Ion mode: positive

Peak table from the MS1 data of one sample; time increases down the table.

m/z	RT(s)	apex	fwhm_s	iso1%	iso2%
572.438	808	3.5e1	11	-	-
468.390	808	3.4e1	5	-	-
143.960	809	5.8e1	9	-	-
570.453	809	4.5e1	15	-	-
408.356	809	3.5e1	5	-	-
454.376	810	3.6e1	10	-	-
380.321	810	3.2e1	8	-	-
139.989	810	1.1e2	60	-	-
366.323	811	4.1e1	5	-	-
424.373	811	5.2e1	5	-	-
329.160	811	4.5e1	8	-	-
335.280	811	3.2e1	12	-	-
528.412	812	5.6e1	16	-	-
158.964	812	4.4e1	10	-	-
572.446	812	3.8e1	4	58	-
186.979	813	4.9e1	4	-	-
115.965	813	4.7e1	4	-	-
556.445	813	3.4e1	3	-	-
468.384	813	3.3e1	4	-	-
403.231	814	7.3e1	7	-	-
143.963	814	5.7e1	8	-	-
141.957	814	3.4e1	9	-	-
156.992	815	3.3e1	23	-	-
513.436	816	3.1e1	13	-	-
484.385	817	6.6e1	15	-	-
440.365	817	5.3e1	14	-	-
482.406	817	4.4e1	17	-	-
396.343	817	3.9e1	7	-	-
512.404	817	4.4e1	4	-	-
458.170	817	3.6e1	9	-	-
658.515	818	6.3e1	11	-	-
141.984	818	5.3e1	4	-	-
454.369	818	3.6e1	3	-	-
165.991	818	3.3e1	2	-	-
425.216	818	5.3e1	7	-	-
512.413	819	3.8e1	4	-	-
434.278	819	3.7e1	6	-	-
458.161	819	3.1e1	6	-	-
403.235	819	1.2e2	7	26	-
410.361	819	7.0e1	7	-	-
329.158	819	6.2e1	6	-	-
572.438	819	3.4e1	5	-	-
379.305	819	3.4e1	12	-	-
182.963	821	8.5e1	21	-	-
658.521	821	7.4e1	10	-	-
791.587	821	3.6e1	13	-	-
408.360	821	3.4e1	9	-	-
639.288	821	3.2e1	9	-	-
484.383	821	5.6e1	6	-	-
672.523	821	3.1e1	10	-	-
436.397	822	4.4e1	7	-	-
158.968	822	4.1e1	5	-	-
434.383	822	3.3e1	4	-	-
102.508	822	5.5e1	78	-	-
834.622	822	5.0e1	17	-	-
151.953	822	3.9e1	42	-	-
143.963	823	5.2e1	3	-	-
512.420	823	5.1e1	4	-	-
878.640	823	3.9e1	10	-	-
572.445	823	3.0e1	3	-	-
145.959	823	3.2e1	6	-	-
184.986	824	1.0e2	6	-	-
702.545	824	6.6e1	8	-	-
424.383	824	6.3e1	8	-	-
223.989	824	6.1e1	23	-	-
513.445	824	3.5e1	9	-	-
379.311	824	3.1e1	7	-	-
702.532	825	7.8e1	6	-	-
438.390	825	6.0e1	12	-	-
154.970	825	5.0e1	9	-	-
659.510	825	4.6e1	3	-	-
165.987	825	3.7e1	11	-	-
186.983	825	5.3e1	3	-	-
454.377	825	4.6e1	8	-	-
422.379	825	4.2e1	28	-	-
747.576	825	3.7e1	6	-	-
165.991	825	3.4e1	4	-	-
401.290	825	3.0e1	6	-	-
423.351	827	3.4e1	5	-	-
410.361	827	6.9e1	5	-	-
512.412	827	4.7e1	5	-	-
835.620	828	3.3e1	10	-	-
462.406	828	3.1e1	13	-	-
186.976	829	7.1e1	6	-	-
408.362	829	4.6e1	8	-	-
878.649	829	3.8e1	9	-	-
790.599	830	8.2e1	9	-	-
424.383	830	7.3e1	7	-	-
791.590	830	3.3e1	12	-	-
141.986	830	6.9e1	9	-	-
834.615	830	5.4e1	2	-	-
468.393	830	4.9e1	6	-	-
615.492	830	4.6e1	9	-	-
600.480	830	3.5e1	4	-	-
396.339	831	4.5e1	16	-	-
422.371	831	3.9e1	5	-	-
616.474	831	3.1e1	15	-	-
454.376	832	5.0e1	3	-	-
556.447	832	4.9e1	9	-	-
396.345	832	4.2e1	5	-	-
